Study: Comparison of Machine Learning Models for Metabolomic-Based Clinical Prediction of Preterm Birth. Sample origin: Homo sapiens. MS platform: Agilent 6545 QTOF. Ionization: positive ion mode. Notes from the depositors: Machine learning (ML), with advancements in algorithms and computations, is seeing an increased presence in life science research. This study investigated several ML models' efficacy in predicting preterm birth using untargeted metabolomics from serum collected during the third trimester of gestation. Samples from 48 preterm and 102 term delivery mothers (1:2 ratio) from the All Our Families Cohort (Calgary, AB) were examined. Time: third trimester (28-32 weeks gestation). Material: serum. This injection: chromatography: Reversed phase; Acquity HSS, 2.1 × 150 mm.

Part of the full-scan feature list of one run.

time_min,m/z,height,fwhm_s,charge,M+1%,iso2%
3.77,213.073,1.1e3,10,-,-,-
3.77,249.157,9.5e2,3,-,-,-
3.77,133.539,7.3e2,7,-,-,-
3.77,330.179,1.8e3,3,1,17,-
3.77,245.099,1.7e3,4,-,-,-
3.77,239.138,1.0e3,7,-,-,-
3.77,249.121,6.0e2,3,-,-,-
3.79,233.126,3.7e3,3,1,11,-
3.79,319.135,2.7e3,3,-,-,-
3.79,343.031,2.6e3,3,-,-,-
3.79,140.107,2.0e3,4,-,-,-
3.79,155.107,2.1e3,3,-,-,-
3.79,185.079,1.5e3,4,-,-,-
3.79,283.166,1.1e3,4,-,-,-
3.79,238.106,6.8e2,4,-,-,-
3.79,190.050,6.5e2,4,-,-,-
3.80,190.084,2.6e3,3,1,11,-
3.80,226.113,1.3e3,14,-,-,-
3.80,144.102,1.6e3,4,-,-,-
3.80,168.101,1.0e3,4,-,-,-
3.81,171.113,2.7e3,4,-,-,-
3.81,125.107,1.2e3,4,-,-,-
3.81,617.314,1.0e3,5,1,36,-
3.81,388.183,9.0e2,5,-,-,-
3.81,556.309,7.8e2,8,-,-,-
3.81,432.210,7.5e2,3,-,-,-
3.82,193.084,2.2e3,5,1,16,-
3.82,205.084,2.0e3,3,-,-,-
3.82,448.240,1.3e3,8,1,34,-
3.82,472.218,1.3e3,3,2,49,-
3.82,344.158,7.8e2,3,-,-,-
3.82,112.533,6.1e2,4,-,-,-
3.82,196.040,4.3e3,3,1,9,-
3.82,178.084,3.7e3,3,-,-,-
3.82,315.148,3.4e3,3,3,51,-
3.82,464.236,2.8e3,3,2,52,-
3.82,221.079,2.4e3,4,1,14,-
3.82,475.226,1.3e3,3,2,42,-
3.82,174.057,1.1e3,4,-,-,-
3.82,167.068,9.1e2,4,-,-,-
3.82,156.102,6.9e2,4,-,-,-
3.82,484.260,6.6e2,5,-,-,-
3.83,158.154,1.5e3,3,-,-,-
3.83,905.481,1.1e3,3,1,40,-
3.83,501.267,8.4e2,10,-,-,-
3.83,255.655,7.2e2,3,-,-,-
3.83,236.090,7.1e2,6,-,-,-
3.83,197.079,3.2e3,7,-,-,-
3.83,295.133,1.2e3,4,-,-,-
3.83,139.076,1.1e3,4,-,-,-
3.84,483.256,2.6e3,15,-,-,-
3.84,188.070,1.1e3,5,-,-,-
3.84,248.128,8.1e2,3,-,-,-
3.85,243.120,2.8e3,9,1,11,-
3.85,247.144,2.8e3,4,1,15,-
3.85,505.301,1.4e3,12,-,-,-
3.85,182.035,1.1e3,3,-,-,-
3.85,160.053,1.1e3,5,-,-,-
3.85,169.134,1.0e3,3,-,-,-
3.85,361.173,1.0e3,3,-,-,-
3.85,291.131,7.2e2,5,-,-,-
3.85,246.170,4.2e3,3,-,-,-
3.85,111.081,1.9e3,6,-,-,-
3.85,269.129,1.6e3,3,1,29,-
3.85,97.065,1.1e3,6,-,-,-
3.85,101.949,7.1e2,52,-,-,-
3.85,269.099,6.1e2,4,-,-,-
3.86,237.110,1.8e3,3,-,-,-
3.86,134.547,1.1e3,7,-,-,-
3.86,307.128,7.7e2,6,-,-,-
3.86,152.107,6.9e2,6,-,-,-
3.86,217.104,5.5e2,6,-,-,-
3.86,229.141,9.8e2,3,-,-,-
3.86,490.251,7.8e2,4,-,-,-
3.87,524.283,9.1e2,3,-,-,-
3.87,153.091,7.7e2,6,-,-,-
3.87,289.120,6.4e2,3,-,-,-
3.88,484.269,9.3e2,4,1,50,-
3.88,171.102,8.5e2,3,-,-,-
3.88,195.062,8.2e2,5,-,-,-
3.88,180.100,1.3e3,9,-,-,-
3.88,256.025,6.2e2,4,-,-,-
3.89,250.084,1.0e3,6,-,-,-
3.90,138.091,4.2e3,3,1,7,-
3.90,242.175,3.6e3,4,1,13,-
3.90,224.163,1.4e3,4,-,-,-
3.90,215.029,1.4e3,4,-,-,-
3.90,299.146,1.1e3,6,-,-,-
3.90,256.154,9.7e2,4,-,-,-
3.90,123.092,5.4e2,4,-,-,-
3.90,309.180,8.5e2,8,-,-,-
3.91,273.065,9.3e2,6,-,-,-
3.91,191.045,8.7e2,3,-,-,-
3.91,125.523,8.4e2,4,-,-,-
3.91,112.028,7.1e2,27,-,-,-
3.91,233.126,2.0e3,5,-,-,-
3.91,330.178,1.3e3,4,-,-,-
3.91,104.536,1.0e3,3,-,-,-
3.91,129.091,5.8e2,3,-,-,-
3.92,258.206,6.5e2,3,-,-,-
3.92,208.095,1.5e3,3,-,-,-
3.92,240.159,6.1e2,3,-,-,-
3.92,197.127,5.5e2,3,-,-,-
3.93,144.102,2.1e3,4,-,-,-
3.93,179.128,7.8e2,3,-,-,-
3.93,147.042,3.8e3,3,1,10,-
3.93,214.008,2.3e3,4,-,-,-
3.93,191.030,8.9e2,4,-,-,-
3.93,88.039,7.1e2,3,-,-,-
3.94,289.125,2.4e3,4,-,-,-
3.94,650.312,1.7e3,3,1,40,-
3.94,445.230,1.0e3,5,-,-,-
3.94,125.541,7.7e2,6,-,-,-
3.94,146.057,5.7e2,11,-,-,-
3.95,338.193,1.6e3,3,-,-,-
3.95,521.295,6.7e2,10,-,-,-
3.95,105.033,2.5e3,3,-,-,-
3.95,344.227,2.0e3,3,-,-,-
3.95,194.117,1.7e3,5,-,-,-
3.95,80.507,1.1e3,3,-,-,-
3.95,148.562,8.5e2,3,-,-,-
3.95,126.530,6.8e2,4,-,-,-
3.95,181.123,6.4e2,3,-,-,-
3.95,129.519,6.3e2,3,-,-,-
3.95,303.132,6.1e2,5,-,-,-
3.95,409.203,5.5e2,7,-,-,-
3.96,101.020,3.8e3,3,-,-,-
3.96,247.078,3.6e3,3,1,10,-
3.96,206.012,2.2e3,4,-,-,-
3.96,121.534,1.5e3,4,-,-,-
3.96,176.069,1.5e3,4,-,-,-
3.96,255.170,1.4e3,3,-,-,-
3.96,259.055,7.5e2,4,-,-,-
3.96,327.201,6.6e2,3,-,-,-
3.96,141.034,5.6e2,2,-,-,-
3.96,144.042,5.5e2,3,-,-,-
3.96,77.039,5.5e2,4,-,-,-
3.96,170.081,1.6e3,3,-,-,-
3.96,124.077,1.6e3,4,-,-,-
3.96,320.125,7.4e2,3,-,-,-
3.96,488.270,5.4e2,4,-,-,-
3.97,202.048,1.1e3,4,-,-,-
3.97,256.116,7.7e2,4,-,-,-
3.97,214.045,5.8e2,4,-,-,-
3.97,345.178,1.4e3,4,1,29,-
3.97,203.029,1.2e3,4,-,-,-
3.97,205.085,6.9e2,5,-,-,-
3.98,589.319,2.7e3,16,1,28,-
3.98,229.141,1.2e3,3,-,-,-
3.98,499.251,1.2e3,4,-,-,-
3.98,211.058,6.7e2,4,-,-,-
3.98,183.101,2.8e3,8,1,11,-
3.98,404.215,2.5e3,9,1,20,-
3.98,142.976,6.0e2,63,-,-,-
3.99,478.251,1.3e3,7,1,26,-
3.99,333.144,5.6e2,5,-,-,-
4.00,189.014,1.5e3,4,-,-,-
4.00,654.346,1.3e3,5,1,34,-
4.00,764.429,9.3e2,5,-,-,-
4.00,265.105,8.4e2,6,-,-,-
4.00,158.048,7.4e2,3,-,-,-
4.00,112.515,5.7e2,3,-,-,-
4.00,557.294,5.5e2,19,-,-,-
4.01,559.309,2.1e3,7,-,-,-
4.01,388.219,1.8e3,4,1,24,-
4.01,601.319,6.9e2,5,1,42,-
4.01,154.050,6.9e2,3,-,-,-
4.01,179.068,3.2e3,3,-,-,-
4.01,151.073,1.3e3,4,-,-,-
4.01,350.177,9.3e2,3,-,-,-
4.01,305.149,7.7e2,4,-,-,-
4.01,284.139,7.5e2,4,-,-,-
4.01,612.335,6.9e2,16,-,-,-
4.02,199.058,1.5e3,3,-,-,-
4.02,301.152,5.7e2,6,-,-,-
4.02,363.161,1.9e3,4,-,-,-
4.02,390.248,1.6e3,4,1,23,-
4.02,261.068,6.0e2,5,-,-,-
4.02,560.312,5.8e2,7,-,-,-
4.03,253.105,3.5e3,4,1,17,-
4.03,728.382,1.2e3,5,1,39,-
4.03,226.106,8.0e2,3,-,-,-
4.03,307.162,6.1e2,4,-,-,-
4.03,700.387,2.7e3,14,1,30,-
4.03,386.204,1.5e3,14,-,-,-
4.03,297.128,5.7e2,4,-,-,-
4.04,196.058,1.0e3,4,-,-,-
4.04,667.377,8.4e2,8,-,-,-
4.04,192.100,7.4e2,15,-,-,-
4.05,251.088,1.8e3,4,-,-,-
4.05,190.084,9.1e2,3,-,-,-
4.05,174.112,8.1e2,3,-,-,-
4.06,536.270,3.4e3,3,1,26,-
4.06,294.168,5.6e2,2,-,-,-
4.06,189.050,1.0e3,4,-,-,-
4.07,524.283,1.6e3,8,1,40,-
4.07,155.107,1.3e3,4,-,-,-
4.07,463.290,7.4e2,4,-,-,-
4.08,211.058,1.0e3,4,-,-,-
4.08,260.185,8.4e2,3,-,-,-
4.08,293.185,7.5e2,3,-,-,-
4.08,147.031,7.2e2,43,-,-,-
4.09,97.065,1.6e3,6,-,-,-
4.09,100.076,1.5e3,11,-,-,-
4.09,595.327,6.3e2,14,-,-,-
4.09,243.120,3.9e3,6,-,-,-
4.09,366.238,2.9e3,3,-,-,-
4.09,616.368,9.6e2,11,1,42,-
4.09,331.136,6.1e2,3,-,-,-
4.10,275.080,1.7e3,6,-,-,-
4.10,170.165,1.4e3,3,-,-,-
4.10,169.086,1.3e3,5,-,-,-
4.10,95.086,1.2e3,10,-,-,-
4.10,433.203,6.8e2,4,-,-,-
4.10,112.515,5.5e2,2,-,-,-
4.11,259.115,2.3e3,7,-,-,-
4.11,219.099,1.5e3,3,-,-,-
4.11,115.041,1.2e3,5,-,-,-
4.11,191.127,7.8e2,5,-,-,-
4.11,361.182,6.1e2,4,-,-,-
4.11,185.079,4.3e3,5,1,9,-
4.11,189.014,1.4e3,4,-,-,-
4.11,441.246,1.3e3,6,-,-,-
4.11,167.032,8.0e2,4,-,-,-
4.12,640.360,2.2e3,10,1,24,-
4.12,594.325,2.0e3,13,-,-,-
4.12,542.301,1.5e3,18,-,-,-
4.12,127.039,1.2e3,4,-,-,-
4.12,113.024,1.1e3,4,-,-,-
4.12,289.125,9.7e2,4,-,-,-
4.12,398.204,6.9e2,9,-,-,-
4.12,227.125,2.2e3,5,-,-,-
4.12,255.120,1.9e3,11,-,-,-
4.12,161.560,9.0e2,3,-,-,-
4.12,839.449,7.7e2,18,-,-,-
4.12,121.101,7.0e2,4,-,-,-
4.12,632.364,5.8e2,5,-,-,-
4.13,260.167,1.0e3,4,-,-,-
4.13,177.050,6.0e2,3,-,-,-
4.13,127.056,2.0e3,3,-,-,-
4.13,255.084,1.2e3,4,-,-,-
4.13,116.107,9.6e2,3,-,-,-
4.13,289.152,8.5e2,20,-,-,-
4.13,211.144,5.8e2,5,-,-,-
4.14,186.068,2.0e3,3,1,21,-
4.14,251.125,8.3e2,4,-,-,-
4.14,243.138,7.1e2,3,-,-,-
4.14,472.241,7.0e2,6,-,-,-
4.15,193.084,4.0e3,4,1,12,-
4.15,202.084,2.2e3,3,-,-,-
4.15,371.227,5.7e2,3,-,-,-
4.16,344.194,3.7e3,7,1,20,-
4.16,241.104,3.4e3,5,1,10,-
4.16,163.073,2.0e3,3,-,-,-
4.16,141.091,8.5e2,6,-,-,-
4.16,509.272,7.1e2,19,-,-,-
4.16,626.351,2.4e3,19,-,-,-
4.16,201.110,1.1e3,4,-,-,-
4.16,271.115,1.0e3,7,-,-,-
4.17,189.050,3.5e3,3,-,-,-
4.17,112.533,1.5e3,3,-,-,-
4.17,183.033,1.2e3,3,-,-,-
4.17,99.080,9.9e2,5,-,-,-
4.17,221.128,1.9e3,3,-,-,-
4.17,127.075,1.6e3,5,-,-,-
4.17,263.138,9.8e2,5,-,-,-
4.17,138.044,6.3e2,3,-,-,-
4.17,267.169,6.3e2,4,-,-,-
4.17,217.105,6.2e2,4,-,-,-
4.17,202.597,5.8e2,3,-,-,-
4.18,200.164,1.0e3,4,-,-,-
4.18,753.449,1.0e3,2,1,38,-
4.18,152.037,6.3e2,3,-,-,-
4.18,207.107,2.1e3,3,-,-,-
4.18,253.153,1.2e3,4,-,-,-
4.18,173.081,7.6e2,3,-,-,-
4.18,224.029,7.4e2,3,-,-,-
4.18,195.062,6.0e2,4,-,-,-
4.18,235.055,5.5e2,3,-,-,-
4.19,125.060,1.1e3,4,-,-,-
4.19,627.353,7.5e2,23,-,-,-
4.19,445.248,5.7e2,3,-,-,-
4.19,165.053,2.8e3,3,-,-,-
4.19,105.033,1.9e3,3,-,-,-
4.19,180.065,1.2e3,3,-,-,-
4.19,372.498,1.2e3,3,3,56,-
4.19,187.034,7.1e2,3,-,-,-
4.19,202.047,7.1e2,4,-,-,-
4.19,275.139,6.7e2,3,-,-,-
4.20,160.134,2.0e3,3,-,-,-
4.20,550.259,1.1e3,4,2,61,-
4.20,114.128,8.2e2,3,-,-,-
4.20,558.241,6.5e2,3,2,41,-
4.20,122.054,6.5e2,39,-,-,-
4.20,191.030,1.1e3,3,-,-,-
4.21,345.179,1.2e3,4,-,-,-
4.22,350.206,1.8e3,3,1,18,-
4.22,291.168,1.3e3,7,-,-,-
4.22,294.085,9.3e2,6,-,-,-
4.22,116.550,8.1e2,6,-,-,-
4.22,193.144,4.1e3,5,1,8,-
4.22,285.130,1.1e3,9,-,-,-
4.22,117.091,7.1e2,5,-,-,-
4.22,59.049,6.1e2,4,-,-,-
4.23,148.562,2.6e3,3,-,-,-
4.23,407.188,1.1e3,4,-,-,-
4.23,231.098,6.7e2,5,-,-,-
4.23,213.012,6.3e2,3,-,-,-
4.23,301.095,1.6e3,3,-,-,-
4.23,416.180,8.0e2,4,-,-,-
4.23,136.562,7.4e2,5,-,-,-
4.23,139.007,5.4e2,3,-,-,-
4.24,513.304,6.1e2,2,-,-,-
4.24,222.149,5.8e2,4,-,-,-
4.24,614.781,3.9e3,3,2,57,-
4.24,311.886,1.6e3,3,2,26,-
4.24,402.863,1.5e3,3,3,66,-
4.24,453.244,9.9e2,2,-,-,-
4.24,420.836,8.4e2,3,3,61,-
4.25,415.512,4.0e3,3,3,49,-
4.25,402.235,3.7e3,4,1,20,-
4.25,811.456,2.6e3,11,1,38,-
4.25,217.098,1.9e3,3,-,-,-
4.25,622.763,1.4e3,3,2,59,-
4.25,723.403,8.9e2,10,1,38,-
4.25,364.222,8.8e2,14,2,52,-
4.25,625.772,8.5e2,3,2,62,-
4.25,610.320,8.0e2,5,-,-,-
4.25,345.082,6.6e2,6,-,-,-
4.25,778.445,6.0e2,12,-,-,-
4.25,353.490,2.0e3,4,3,57,-
4.25,635.351,1.7e3,6,1,42,-
4.25,129.091,1.1e3,4,-,-,-
4.25,312.136,1.0e3,4,-,-,-
4.25,287.145,8.7e2,6,-,-,-
4.25,529.732,6.9e2,3,2,77,-
4.25,659.360,5.6e2,6,-,-,-
4.26,361.153,1.9e3,5,-,-,-
4.26,521.749,1.7e3,3,2,57,-
4.26,278.099,1.4e3,6,-,-,-
4.26,706.395,6.4e2,13,-,-,-
4.27,229.104,2.9e3,9,-,-,-
4.27,670.377,2.0e3,14,1,36,-
4.27,686.807,1.6e3,3,2,75,-
4.27,450.880,1.3e3,3,3,78,-
4.27,347.900,1.1e3,4,-,-,-
4.27,166.086,7.2e2,4,-,-,-
4.27,727.436,6.0e2,12,-,-,-
4.27,203.139,2.2e3,3,-,-,-
4.27,253.141,2.2e3,4,-,-,-
4.27,694.789,7.1e2,3,2,68,-
4.27,477.229,7.0e2,5,-,-,-
4.27,769.435,6.9e2,6,1,53,-
4.27,326.392,6.1e2,2,-,-,-
4.28,463.530,2.1e3,3,3,66,-
4.28,765.418,1.2e3,8,1,45,-
4.28,434.519,1.0e3,4,3,55,-
4.28,177.052,1.0e3,5,-,-,-
4.28,643.291,8.1e2,3,2,67,-
4.28,668.361,7.2e2,9,-,-,-
4.28,303.155,1.5e3,4,1,22,-
4.28,231.059,8.6e2,7,-,-,-
4.28,348.150,8.5e2,3,-,-,-
4.28,768.848,6.6e2,4,2,96,-
4.28,179.155,5.9e2,3,-,-,-
4.29,207.063,1.7e3,22,-,-,-
4.29,705.393,1.5e3,13,-,-,-
4.29,297.189,7.4e2,3,-,-,-
4.29,950.518,7.0e2,11,1,58,-
4.29,162.127,6.0e2,3,-,-,-
4.29,186.149,3.5e3,3,1,11,-
4.29,314.217,1.7e3,3,-,-,-
4.29,208.095,1.2e3,3,-,-,-
4.30,109.065,6.8e2,6,-,-,-
4.30,227.089,3.6e3,3,1,10,-
4.30,169.086,2.9e3,7,-,-,-
4.30,187.096,5.6e2,6,-,-,-
4.31,238.180,4.3e3,4,1,12,-
4.31,175.034,3.9e3,7,-,-,-
4.31,737.419,2.3e3,13,1,33,-
4.31,255.120,2.1e3,5,-,-,-
4.31,194.116,2.0e3,4,-,-,-
4.31,781.444,1.5e3,15,-,-,-
4.31,552.314,1.4e3,5,-,-,-
4.31,135.081,1.0e3,4,-,-,-
4.31,876.487,7.9e2,17,-,-,-
4.31,273.130,7.8e2,4,-,-,-
4.32,363.198,3.9e3,4,1,17,-
4.32,195.099,3.3e3,5,-,-,-
4.32,278.095,6.8e2,3,-,-,-
4.32,432.279,1.8e3,3,1,25,-
4.32,923.526,8.1e2,13,-,-,-
4.32,397.243,6.2e2,4,-,-,-
4.32,170.095,5.8e2,4,-,-,-
4.32,712.388,5.7e2,15,-,-,-
4.34,456.248,1.2e3,3,1,31,-
4.34,224.127,1.2e3,6,-,-,-
4.34,275.137,1.1e3,4,-,-,-
4.34,165.102,1.1e3,3,-,-,-
4.34,125.071,8.3e2,3,-,-,-
